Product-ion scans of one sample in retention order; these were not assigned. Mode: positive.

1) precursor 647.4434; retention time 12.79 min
M/Z       int
647.4495  1.00
211.0619  0.14
535.3221  0.11
286.1444  0.11
190.1215  0.11
304.1555  0.09
322.1638  0.09
423.1991  0.07
536.3281  0.07
193.0507  0.07
165.0533  0.06
518.3470  0.05
279.0908  0.05
245.1169  0.04

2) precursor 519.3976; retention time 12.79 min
M/Z       int
519.4020  1.00
517.3679  0.14
237.1475  0.13
472.5200  0.04
176.1053  0.04
477.3525  0.04
478.3582  0.03

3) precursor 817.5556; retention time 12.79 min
M/Z       int
817.5651  1.00
539.2651  0.68
538.2562  0.46
540.2649  0.33
814.5448  0.28
815.5586  0.17
265.1049  0.15
283.1191  0.13
323.1126  0.11
307.1389  0.11
305.1048  0.10
756.5361  0.10
320.1453  0.10
706.5369  0.09

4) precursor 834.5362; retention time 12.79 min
M/Z       int
831.5790  1.00
830.5751  1.00
834.5425  0.96
295.1159  0.72
832.5779  0.56
277.1044  0.46
770.5502  0.25
249.1132  0.21
260.1668  0.21
334.1648  0.20
231.1003  0.18
296.1212  0.17
306.1717  0.17
771.5611  0.16

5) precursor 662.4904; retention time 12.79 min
M/Z       int
662.4977  1.00
550.3709  0.15
420.3087  0.12
336.1751  0.08
337.1707  0.07
308.1888  0.06
659.4614  0.05
551.3812  0.05
660.4681  0.05
659.5015  0.05
552.3712  0.05
438.2479  0.05
225.0471  0.05
338.3025  0.04

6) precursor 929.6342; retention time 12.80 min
M/Z       int
929.6473  1.00
869.6176  0.29
870.6290  0.15
871.6294  0.14
349.1742  0.13
451.2487  0.10
579.2571  0.10
367.1899  0.09
675.4891  0.08
434.3249  0.08
122.0970  0.08
381.2072  0.07
321.1793  0.07
927.6200  0.07

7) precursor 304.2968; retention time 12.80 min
M/Z       int
304.3000  1.00
212.2378  0.19
284.2332  0.07

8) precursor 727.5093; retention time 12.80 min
M/Z       int
294.1348  1.00
727.5182  0.84
477.3197  0.43
391.2816  0.38
279.0875  0.34
651.4839  0.25
297.0940  0.24
261.0681  0.21
478.3194  0.18
276.1254  0.18
558.3756  0.16
295.1442  0.15
248.1266  0.15
392.2805  0.15

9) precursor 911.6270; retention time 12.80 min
M/Z       int
911.6348  1.00
856.5897  0.75
855.5921  0.53
909.6219  0.49
360.1815  0.49
378.1874  0.46
332.1927  0.45
400.1768  0.44
330.1628  0.42
358.1600  0.42
907.6346  0.42
572.4017  0.39
354.1702  0.39
387.2246  0.38

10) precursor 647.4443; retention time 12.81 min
M/Z       int
647.4512  1.00
535.3262  0.21
536.3301  0.07
423.2014  0.06
211.0611  0.05
193.0484  0.04
475.3030  0.04
229.0718  0.04
304.1546  0.03
286.1447  0.03
190.1236  0.03
322.1663  0.02
349.1240  0.02
245.1166  0.02

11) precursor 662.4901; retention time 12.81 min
M/Z       int
662.4977  1.00
420.3109  0.30
550.3722  0.16
338.3035  0.14
551.3765  0.11
336.1798  0.10
438.2511  0.10
308.1916  0.09
660.4866  0.07
238.1050  0.06
478.3142  0.06
398.3270  0.06
289.1823  0.05
659.4514  0.05

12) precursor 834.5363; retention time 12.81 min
M/Z       int
831.5811  1.00
830.5774  0.87
834.5458  0.67
295.1192  0.55
832.5886  0.33
277.1071  0.32
334.1638  0.18
770.5559  0.17
249.1108  0.14
771.5621  0.14
773.5247  0.12
306.1708  0.11
661.3950  0.09
296.1221  0.09

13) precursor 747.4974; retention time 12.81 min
M/Z       int
709.3815  1.00
744.5364  0.57
710.3896  0.38
745.5464  0.35
711.3838  0.23
743.5318  0.13
122.0981  0.13
251.0867  0.13
308.1544  0.12
234.1527  0.11
123.0913  0.11
687.4842  0.09
521.2889  0.09
269.1063  0.09

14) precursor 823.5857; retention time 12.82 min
M/Z       int
823.5850  1.00
821.5347  0.96
768.5381  0.77
477.3204  0.68
486.3548  0.65
656.4133  0.54
352.1744  0.48
316.1526  0.43
283.1169  0.42
265.1059  0.41
332.1447  0.40
374.1644  0.38
487.3672  0.38
282.1484  0.38

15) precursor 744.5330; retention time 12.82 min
M/Z       int
744.5378  1.00
742.5248  0.47
632.4165  0.23
122.0962  0.19
709.3772  0.13
118.1213  0.11
308.1620  0.10
304.1595  0.10
234.1517  0.09
251.0869  0.08
352.1815  0.08
520.2764  0.08
684.5227  0.08
572.3874  0.08

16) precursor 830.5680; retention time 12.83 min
M/Z       int
830.5748  1.00
828.5590  0.54
334.1643  0.25
295.1180  0.25
770.5519  0.21
277.1055  0.11
769.5384  0.10
771.5550  0.09
768.5350  0.08
658.4274  0.08
352.1764  0.08
718.4528  0.07
656.4119  0.07
288.1593  0.07

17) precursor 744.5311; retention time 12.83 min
M/Z       int
744.5349  1.00
632.4119  0.35
742.5175  0.35
118.1215  0.20
709.3809  0.18
122.0961  0.14
460.2722  0.13
308.1462  0.12
630.3971  0.12
631.4047  0.12
123.0964  0.10
520.2915  0.10
633.4901  0.09
318.2131  0.09

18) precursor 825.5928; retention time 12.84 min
M/Z       int
334.1652  1.00
770.5501  1.00
768.5365  0.91
825.5967  0.73
656.4128  0.61
374.1580  0.45
486.3530  0.42
658.4307  0.40
477.3189  0.40
352.1731  0.35
295.1160  0.33
332.1485  0.33
769.5402  0.33
306.1696  0.31

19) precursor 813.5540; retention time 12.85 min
M/Z       int
539.2594  1.00
538.2520  0.53
811.5812  0.48
813.5535  0.42
540.2636  0.33
754.5352  0.31
706.5126  0.20
323.1615  0.19
752.5573  0.18
753.5231  0.18
274.1494  0.17
539.3392  0.17
467.2694  0.17
430.2846  0.17

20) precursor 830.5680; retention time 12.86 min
M/Z       int
830.5757  1.00
828.5624  0.34
770.5529  0.17
334.1656  0.16
295.1175  0.10
306.1715  0.10
277.1083  0.09
658.4243  0.09
288.1600  0.08
771.5566  0.08
332.1470  0.06
768.5411  0.06
352.1765  0.05
270.1478  0.05

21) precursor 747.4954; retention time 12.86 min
M/Z       int
747.5022  1.00
709.3800  0.78
251.0909  0.48
744.5395  0.39
710.3846  0.36
745.5406  0.35
711.3809  0.17
575.3540  0.14
205.0857  0.13
269.1014  0.10
687.4822  0.10
233.0826  0.09
632.4155  0.08
693.3505  0.06

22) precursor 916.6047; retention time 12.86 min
M/Z       int
916.6125  1.00
914.5967  0.34
912.6390  0.30
321.1310  0.23
857.5986  0.18
303.1247  0.15
856.5880  0.13
565.2441  0.11
913.6137  0.11
804.4888  0.10
372.1873  0.10
855.5917  0.09
859.5692  0.09
579.2704  0.08

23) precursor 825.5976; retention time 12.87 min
M/Z       int
334.1657  1.00
770.5477  0.65
352.1710  0.51
658.4275  0.46
306.1660  0.44
316.1550  0.38
825.6019  0.36
768.5393  0.33
374.1584  0.20
598.4073  0.18
304.1514  0.17
307.1662  0.17
769.5360  0.17
771.5553  0.16

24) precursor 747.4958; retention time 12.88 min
M/Z       int
747.5038  1.00
251.0923  0.44
709.3810  0.32
205.0856  0.17
710.3834  0.14
687.4814  0.10
711.3815  0.10
744.5376  0.09
269.1029  0.08
223.0960  0.08
575.3564  0.07
635.3787  0.07
745.5424  0.07
252.0949  0.05

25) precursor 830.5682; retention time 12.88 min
M/Z       int
830.5763  1.00
828.5601  0.16
770.5541  0.12
334.1638  0.10
771.5583  0.09
352.1752  0.08
658.4274  0.07
277.1063  0.06
718.4545  0.06
288.1598  0.05
316.1544  0.05
295.1177  0.05
270.1493  0.04
772.5645  0.03

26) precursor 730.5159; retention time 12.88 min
M/Z       int
730.5241  1.00
294.1332  0.41
477.3194  0.28
391.2794  0.25
478.3235  0.14
276.1270  0.10
220.1305  0.09
382.2223  0.09
164.1038  0.09
251.0910  0.08
188.1032  0.08
727.5150  0.07
210.0749  0.07
239.0939  0.07

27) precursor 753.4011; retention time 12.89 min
M/Z       int
709.3818  1.00
711.3815  0.81
710.3829  0.64
712.3835  0.40
749.5120  0.13
750.5168  0.13
713.3839  0.10
693.3461  0.06
251.0910  0.05
252.0927  0.04

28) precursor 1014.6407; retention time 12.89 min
M/Z       int
1014.6544 1.00
380.1883  0.19
416.2074  0.17
955.6290  0.15
398.1949  0.15
712.4120  0.15
417.2022  0.14
954.6121  0.14
370.1981  0.13
956.6682  0.11
997.9608  0.10
744.5408  0.10
145.0669  0.10
712.8918  0.10

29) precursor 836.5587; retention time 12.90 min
M/Z       int
834.5616  1.00
833.5403  0.85
277.1071  0.45
295.1187  0.27
836.5549  0.25
278.1155  0.22
832.5847  0.18
661.3727  0.16
692.5502  0.13
426.2480  0.13
231.1001  0.12
468.2914  0.11
351.1063  0.11
481.2367  0.11

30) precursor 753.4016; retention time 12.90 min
M/Z       int
709.3799  1.00
711.3793  0.79
710.3822  0.63
712.3821  0.35
713.3840  0.09
749.5133  0.07
693.3465  0.06
750.5167  0.05
694.3502  0.04
695.3479  0.04

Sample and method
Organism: Cyanobacteria
Mass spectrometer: maXis
Preparation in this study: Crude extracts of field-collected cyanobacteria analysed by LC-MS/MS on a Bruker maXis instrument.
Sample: method: maXis LC-MS/MS; material: field-collected marine cyanobacteria crude extract
Project: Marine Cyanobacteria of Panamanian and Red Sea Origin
